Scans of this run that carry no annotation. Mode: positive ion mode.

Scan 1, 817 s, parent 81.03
63.007 (24), 64.014 (7), 64.986 (4), 65.994 (100)

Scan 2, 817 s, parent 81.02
63.007 (25), 64.015 (8), 64.986 (4), 65.994 (100), 81.017 (80)

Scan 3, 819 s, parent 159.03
61.011 (9), 63.007 (9), 63.998 (27), 65.994 (25), 79.021 (100), 81.017 (96)

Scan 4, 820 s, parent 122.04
56.965 (11), 63.007 (14), 64.014 (4), 65.994 (49), 79.054 (3), 81.017 (100)

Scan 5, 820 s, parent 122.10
56.965 (13), 63.007 (14), 64.015 (4), 65.994 (49), 81.017 (100), 122.097 (22)

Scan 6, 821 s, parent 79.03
61.011 (23), 62.019 (7), 62.990 (4), 63.998 (100)

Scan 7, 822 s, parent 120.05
61.011 (13), 62.019 (3), 63.998 (49), 79.021 (100)

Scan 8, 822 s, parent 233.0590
56.050 (35), 58.995 (68), 83.060 (100), 86.006 (19), 98.006 (10), 124.022 (19), 141.048 (13), 170.027 (11), 187.054 (27), 233.059 (24)

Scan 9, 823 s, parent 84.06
53.003 (87), 53.998 (5), 56.050 (100), 74.097 (4)

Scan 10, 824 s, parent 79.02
61.011 (24), 62.019 (7), 62.990 (4), 63.998 (100), 79.021 (79)

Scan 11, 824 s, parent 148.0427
57.988 (5), 58.995 (100), 64.927 (4), 76.022 (9), 85.011 (41), 86.990 (21), 102.037 (15), 105.001 (9), 131.016 (12), 148.043 (8)

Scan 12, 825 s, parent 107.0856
53.039 (5), 65.039 (29), 67.054 (4), 79.054 (23), 91.054 (100), 92.062 (3), 105.070 (19), 107.086 (31)

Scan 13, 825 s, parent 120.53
61.011 (13), 62.019 (4), 63.998 (52), 79.021 (100), 80.025 (6)

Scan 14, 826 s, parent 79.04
61.011 (24), 62.019 (7), 62.990 (4), 63.998 (100)

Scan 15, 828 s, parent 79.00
61.011 (25), 62.019 (7), 62.990 (4), 63.998 (100)

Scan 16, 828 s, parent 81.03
63.007 (25), 64.014 (8), 64.986 (4), 65.994 (100)

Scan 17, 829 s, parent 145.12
62.929 (100), 85.028 (22), 121.966 (44)

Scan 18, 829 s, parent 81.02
63.007 (24), 64.014 (8), 64.986 (4), 65.994 (100), 81.017 (81)

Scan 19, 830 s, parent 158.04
61.011 (8), 62.014 (5), 63.998 (38), 64.997 (7), 65.001 (8), 79.021 (100), 80.021 (25), 80.025 (70)

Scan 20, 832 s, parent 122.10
56.965 (11), 63.007 (13), 64.015 (3), 65.994 (48), 79.054 (4), 81.017 (100), 122.097 (23)

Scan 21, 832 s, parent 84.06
53.003 (100), 53.998 (6), 56.050 (88), 59.049 (4)

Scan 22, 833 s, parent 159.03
61.011 (10), 63.007 (8), 63.998 (27), 65.994 (26), 79.021 (100), 81.017 (94)

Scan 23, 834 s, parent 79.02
61.011 (23), 62.019 (7), 62.990 (3), 63.998 (100), 79.021 (78)

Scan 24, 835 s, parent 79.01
61.011 (23), 62.019 (7), 62.990 (4), 63.998 (100)

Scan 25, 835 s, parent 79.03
61.011 (24), 62.019 (7), 62.990 (4), 63.998 (100)

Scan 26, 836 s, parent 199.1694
53.003 (11), 55.055 (19), 69.070 (100), 83.086 (4), 111.117 (29)

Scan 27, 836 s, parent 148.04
57.988 (4), 58.995 (100), 64.927 (7), 76.022 (8), 85.011 (41), 86.990 (18), 102.037 (16), 105.001 (9), 131.016 (9), 148.043 (8)

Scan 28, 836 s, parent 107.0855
53.039 (4), 65.039 (33), 67.054 (4), 79.054 (23), 91.054 (100), 92.062 (3), 105.070 (23), 107.086 (33)

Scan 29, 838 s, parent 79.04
61.011 (24), 62.019 (7), 62.990 (4), 63.998 (100)

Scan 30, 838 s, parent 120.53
61.011 (13), 62.019 (4), 63.998 (51), 79.021 (100), 80.025 (6)

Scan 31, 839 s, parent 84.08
53.003 (90), 53.998 (4), 56.050 (84), 84.081 (100)

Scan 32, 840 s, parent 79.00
61.011 (23), 62.019 (7), 62.990 (4), 63.998 (100)

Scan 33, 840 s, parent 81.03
63.007 (24), 64.014 (8), 64.986 (4), 65.994 (100)

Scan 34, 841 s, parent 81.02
63.007 (24), 64.014 (8), 64.986 (4), 65.994 (100), 81.017 (79)

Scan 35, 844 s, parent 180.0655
51.023 (5), 53.039 (31), 56.050 (4), 56.965 (4), 74.060 (9), 77.039 (4), 95.049 (8), 105.034 (100), 120.066 (4)

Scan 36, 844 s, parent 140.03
80.025 (3), 98.984 (100), 112.039 (47), 116.995 (5)

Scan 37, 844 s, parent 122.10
56.965 (23), 63.007 (14), 64.014 (4), 65.994 (48), 79.054 (4), 81.017 (100), 122.096 (23)

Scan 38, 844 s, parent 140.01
80.025 (3), 94.029 (3), 98.984 (100), 112.039 (49), 116.995 (5)

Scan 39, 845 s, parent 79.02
61.011 (24), 62.019 (8), 62.990 (3), 63.998 (100), 79.021 (78)

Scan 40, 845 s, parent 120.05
61.011 (13), 62.019 (4), 63.998 (50), 79.021 (100)

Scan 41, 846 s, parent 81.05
63.007 (25), 64.014 (8), 64.986 (4), 65.994 (100), 81.053 (13)

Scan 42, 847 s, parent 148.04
57.987 (4), 58.995 (100), 64.927 (7), 76.022 (9), 85.011 (40), 86.990 (18), 102.037 (16), 105.001 (9), 131.016 (9), 148.043 (8)

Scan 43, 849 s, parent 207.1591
53.003 (6), 55.055 (28), 57.070 (56), 85.028 (5), 86.032 (8), 87.033 (10), 88.036 (7), 89.060 (100), 101.096 (14), 107.070 (7)

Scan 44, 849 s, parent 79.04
61.011 (24), 62.019 (7), 62.990 (4), 63.998 (100)

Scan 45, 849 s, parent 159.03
61.011 (7), 63.007 (9), 63.998 (29), 65.994 (26), 72.044 (3), 79.021 (100), 81.017 (93)

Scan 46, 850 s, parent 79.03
61.011 (24), 62.019 (7), 62.990 (4), 63.998 (100)

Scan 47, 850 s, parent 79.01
61.011 (24), 62.019 (8), 62.990 (3), 63.998 (100)

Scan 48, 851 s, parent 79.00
61.011 (24), 62.019 (7), 62.990 (4), 63.998 (100)

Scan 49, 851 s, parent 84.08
53.003 (69), 53.998 (4), 55.055 (4), 56.050 (90), 84.081 (100)

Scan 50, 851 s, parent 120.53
61.011 (14), 62.019 (4), 63.998 (54), 79.021 (100), 80.025 (6)

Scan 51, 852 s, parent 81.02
63.007 (25), 64.014 (8), 64.986 (4), 65.994 (100), 81.017 (81)

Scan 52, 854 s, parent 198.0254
55.018 (12), 73.028 (43), 74.006 (98), 74.990 (9), 78.967 (35), 90.967 (60), 92.016 (4), 108.978 (100), 120.011 (57), 180.999 (7)

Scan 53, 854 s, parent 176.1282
57.034 (15), 58.065 (6), 59.073 (3), 60.081 (14), 75.044 (4), 85.028 (70), 99.044 (4), 102.091 (11), 117.055 (100), 176.128 (57)

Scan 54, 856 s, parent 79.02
61.011 (23), 62.019 (7), 62.990 (3), 63.998 (100), 79.021 (80)

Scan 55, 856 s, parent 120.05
61.011 (13), 62.019 (4), 63.998 (49), 79.021 (100)

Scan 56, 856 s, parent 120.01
61.011 (13), 62.019 (4), 63.998 (50), 79.021 (100)

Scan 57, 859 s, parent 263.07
58.995 (20), 68.050 (100), 76.022 (12), 84.044 (68), 88.022 (44), 114.055 (47), 122.027 (15), 130.050 (6), 134.027 (26), 142.050 (20)

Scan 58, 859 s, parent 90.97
57.987 (3), 59.967 (8), 65.039 (100), 90.967 (43)

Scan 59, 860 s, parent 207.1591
53.003 (10), 55.055 (24), 57.070 (53), 83.085 (5), 84.044 (4), 89.060 (100), 101.096 (13), 107.070 (4), 133.086 (8)

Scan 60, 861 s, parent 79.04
61.011 (23), 62.019 (7), 62.990 (4), 63.998 (100)

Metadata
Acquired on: Q Exactive
Method: MS/MS fragmentation, positive mode
Material: metabolite standard mixture 3 (sugars, organic acids, phosphates, nucleotides)
Run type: standard
Title: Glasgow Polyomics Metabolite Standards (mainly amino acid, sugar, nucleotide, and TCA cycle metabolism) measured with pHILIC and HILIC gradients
